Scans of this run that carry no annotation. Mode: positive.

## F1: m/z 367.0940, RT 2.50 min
m/e	rel. int. (%)
309.0516	100.00
340.1397	45.63
349.2819	29.61
322.9471	10.97
307.2196	10.55
334.7492	8.31
211.1041	6.68
224.8434	5.12
339.1821	4.92
254.3043	4.90
293.2879	4.18

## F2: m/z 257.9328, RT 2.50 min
m/e	rel. int. (%)
216.9979	100.00
241.2678	91.89
239.2786	72.71
169.1645	55.62
217.9603	38.79
216.1492	38.38
126.0614	36.96
213.1304	34.18
229.1425	33.81
142.0035	31.69
124.9225	24.54
213.9181	23.02
137.0840	18.97
151.1941	15.34
185.2048	13.81
235.8420	12.31
198.2547	11.90
108.1207	11.45

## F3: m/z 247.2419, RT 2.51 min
m/e	rel. int. (%)
149.1481	100.00
135.1064	82.42
121.1477	51.81
205.1726	49.95
177.1785	49.41
191.1178	46.36
109.1241	39.89
229.1565	39.89
124.1231	38.11
163.1455	25.27
204.0532	21.08
162.1139	19.06
200.9799	18.13
81.0455	12.85
108.0249	10.43
151.1067	9.68
179.1689	9.46
107.1064	9.39

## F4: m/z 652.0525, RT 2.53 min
m/e	rel. int. (%)
449.0169	100.00
635.5924	19.59
634.7587	10.63
633.8514	8.81
369.1619	6.87
328.0927	6.19
593.7537	5.76
643.4860	4.42

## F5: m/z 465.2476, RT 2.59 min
m/e	rel. int. (%)
456.9128	100.00
448.0847	24.83
447.1099	23.68
377.4311	8.96
366.9803	8.05
455.7852	7.57
443.6891	7.20
420.1240	6.19
133.0292	6.04
224.0758	5.10
324.9828	4.59
205.0829	4.34

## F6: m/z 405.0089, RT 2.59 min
m/e	rel. int. (%)
387.0057	100.00
275.0084	99.46
306.8519	67.48
264.8458	38.11
284.9534	36.45
344.9642	36.40
293.0376	30.15
378.9171	25.17
397.4083	22.51
388.3905	20.69
281.1687	14.32
320.1638	14.20
137.1214	13.70
97.0958	13.68
369.2738	13.05
289.0541	12.62
359.2259	12.34
347.3958	11.52

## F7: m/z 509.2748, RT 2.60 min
m/e	rel. int. (%)
501.0063	100.00
492.0071	21.51
492.7241	14.56
500.0842	13.12
465.1768	11.03
491.2266	10.60
452.9014	7.65
478.6969	6.39
279.8094	5.83
449.0913	5.63
501.7886	5.51
449.9701	5.10
390.0813	4.97
420.0438	4.68
417.3126	4.47
473.0976	4.25
300.9419	4.05

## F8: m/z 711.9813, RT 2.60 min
m/e	rel. int. (%)
676.0912	100.00
658.0223	88.09
476.9995	70.85
694.6172	60.69
528.8240	42.60
544.9197	40.58
492.9846	37.96
693.8362	33.42
650.8455	31.47
704.9147	31.01
683.1045	27.44
649.1391	22.96
663.1910	21.35
592.4590	20.36
649.9990	18.49
587.9269	18.14
501.0284	17.81
594.5024	17.74

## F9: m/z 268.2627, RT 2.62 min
m/e	rel. int. (%)
251.2278	100.00
233.2029	46.24
151.1108	10.70
198.2174	9.43
222.1456	7.67
184.1489	5.98
136.9304	5.37
240.1952	5.07
212.1413	4.58
224.9780	4.21

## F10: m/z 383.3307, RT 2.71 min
m/e	rel. int. (%)
365.2383	100.00
375.4553	23.08
338.1369	19.62
339.3224	18.65
327.1975	18.05
161.9566	16.95
162.9931	16.82
284.9695	15.61
366.2688	15.11
341.1667	11.87
291.2025	11.14
351.1976	9.90
303.1552	9.51
337.1125	8.08
164.9278	7.03
263.0118	6.50
222.1390	6.39
313.2625	5.93

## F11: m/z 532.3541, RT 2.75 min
m/e	rel. int. (%)
375.1725	100.00
431.2347	87.30
487.2978	32.59
532.3558	5.62

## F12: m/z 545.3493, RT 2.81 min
m/e	rel. int. (%)
527.4189	100.00
536.7046	37.38
528.3302	26.46
534.0459	14.64
465.3174	11.58
518.9753	8.64
471.3427	7.49
500.3888	6.67
487.4767	6.10
429.3728	4.97
192.0614	4.68
499.3781	4.47
386.2996	4.35
293.1329	4.30
515.2073	4.25
482.4226	4.08
510.4267	4.04
448.2759	4.03

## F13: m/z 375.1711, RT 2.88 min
m/e	rel. int. (%)
319.1097	100.00
375.1727	57.67
263.0472	45.85

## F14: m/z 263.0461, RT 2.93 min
m/e	rel. int. (%)
245.2071	100.00
246.0330	12.63
217.2619	12.37
163.2026	10.45
203.2155	7.92
137.0614	7.86
244.1868	7.12
235.1325	6.65
221.1506	6.48
123.1366	5.77
218.1820	5.48
149.1311	4.57
189.1580	4.40
151.0560	4.38
205.1207	4.37
219.1335	4.29
175.2184	4.27

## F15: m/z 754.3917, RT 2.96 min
m/e	rel. int. (%)
268.0462	100.00
737.5012	90.43
719.5175	26.07
736.6304	20.94
741.7325	6.34
392.3743	5.76
726.4697	5.37
743.2053	5.34
613.6432	4.97
709.5938	4.85
687.5165	4.62

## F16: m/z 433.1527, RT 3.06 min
m/e	rel. int. (%)
377.1833	100.00
416.3047	81.98
415.3215	27.91
376.2448	21.70
279.1753	14.28
321.0273	13.68
244.9875	6.87
378.2056	4.22

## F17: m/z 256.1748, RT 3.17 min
m/e	rel. int. (%)
196.0641	100.00
239.0865	49.12
238.1052	19.95
195.0802	16.83
174.1102	10.69
224.0059	5.18

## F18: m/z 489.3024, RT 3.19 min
m/e	rel. int. (%)
377.1787	100.00
376.1757	56.98
321.1155	44.43
320.1132	41.50
319.1094	11.28
375.1725	7.78
264.0489	7.66
124.0947	7.37
121.0837	7.22
179.1255	6.85
133.0863	6.76
265.0530	5.83
165.1103	5.59
180.1280	5.15
433.2469	5.13
263.0479	4.54

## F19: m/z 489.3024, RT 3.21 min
m/e	rel. int. (%)
433.2797	100.00
432.3011	31.30
377.1640	11.05
376.1763	6.85
471.3658	4.68

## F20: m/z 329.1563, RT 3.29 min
m/e	rel. int. (%)
255.1477	100.00
197.0760	37.40
195.0938	33.54
137.0189	28.61
181.0663	19.30
183.0540	18.91
123.0030	15.32
247.0664	8.71
269.2054	5.16
237.1198	4.72
239.1115	4.32

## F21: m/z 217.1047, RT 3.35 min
m/e	rel. int. (%)
199.0481	100.00
155.0580	77.29
173.0413	46.46
157.0029	17.16
181.0598	12.52
134.0708	11.42
189.0117	8.30
63.0294	7.95
135.0685	7.80
203.1659	7.72
96.0186	7.59
156.0196	7.12
176.0443	6.49
143.0319	5.75
200.0679	5.27
137.1824	4.98

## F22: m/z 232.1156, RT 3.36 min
m/e	rel. int. (%)
173.0523	100.00
84.9504	19.42

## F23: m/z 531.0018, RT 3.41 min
m/e	rel. int. (%)
513.4118	100.00
509.4119	82.11
487.0903	55.38
500.2672	36.29
470.9624	33.22
471.8560	29.74
133.0576	27.58
469.2556	27.52
414.1961	26.81
475.4125	25.68
355.2093	25.22
457.4042	24.48
254.9060	24.46
516.1828	23.84
436.4182	22.37
411.1057	21.22
514.3470	20.48
520.5760	20.39

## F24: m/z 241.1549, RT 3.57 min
m/e	rel. int. (%)
241.1549	100.00
223.2067	1.61
133.0856	1.47
107.1318	1.47
172.8729	1.45
100.8723	1.40
116.0202	1.32
146.9126	1.30

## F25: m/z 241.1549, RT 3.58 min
m/e	rel. int. (%)
223.2239	100.00
196.1931	63.72
195.0420	23.62
135.0365	23.61
209.1691	23.22
179.1527	21.20
181.1356	19.49
123.1352	17.64
198.9986	13.95
132.9511	10.21
83.1141	9.86
125.1403	8.91
134.0605	8.58
104.8853	7.56
152.0701	7.43
151.1161	6.97
200.9256	6.43
166.9991	6.12

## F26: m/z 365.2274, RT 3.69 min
m/e	rel. int. (%)
347.4109	100.00
346.7834	57.57
274.9928	38.96
348.0319	28.47
185.0629	20.86
267.1213	17.70
320.1896	16.64
316.6626	13.54
328.9951	13.38
357.2885	12.82
201.0465	12.24
165.1823	12.01
321.1644	11.87
203.0223	11.72
83.0997	11.02
200.2181	10.82
284.8836	10.39
333.2187	10.19

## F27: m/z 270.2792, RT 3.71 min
m/e	rel. int. (%)
253.1298	100.00
180.1587	12.23
252.1403	11.39
239.1733	5.69
136.0237	5.13

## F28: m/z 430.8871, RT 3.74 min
m/e	rel. int. (%)
320.8939	100.00
318.9757	36.23
413.2920	16.87
208.8690	13.01
343.0267	10.61
375.1583	10.19
342.0308	9.50
327.2055	6.99
414.3546	6.59
210.9037	5.91
412.0466	4.21
341.1181	4.17

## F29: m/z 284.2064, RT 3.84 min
m/e	rel. int. (%)
239.1412	100.00
267.1861	34.30
178.0714	27.81
134.0187	19.79
133.0219	18.68
266.2368	18.35
89.0306	14.76
177.0640	14.07
90.0522	7.74
240.1331	5.39
222.1239	4.59
248.2475	4.59
249.2048	4.30
196.1059	4.14

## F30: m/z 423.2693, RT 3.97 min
m/e	rel. int. (%)
405.3011	100.00
365.2562	53.75
363.3366	31.70
347.3830	22.41
329.3072	22.09
379.3109	19.26
406.3479	18.52
283.1790	18.16
387.4473	17.05
342.3625	14.12
415.0869	13.85
360.2765	12.84
223.1368	12.70
297.2030	9.46
375.3250	9.18
311.3216	8.97
321.3816	8.97
381.3481	8.92

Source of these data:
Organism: Homo sapiens
Mass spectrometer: LTQ Orbitrap Velos
Preparation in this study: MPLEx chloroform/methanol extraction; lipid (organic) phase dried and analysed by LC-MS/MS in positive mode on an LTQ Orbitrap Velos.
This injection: material: Calu-3 2B4 cells; treatment: mock infection; time: 7 hours; method: lipidomics, positive mode
Project: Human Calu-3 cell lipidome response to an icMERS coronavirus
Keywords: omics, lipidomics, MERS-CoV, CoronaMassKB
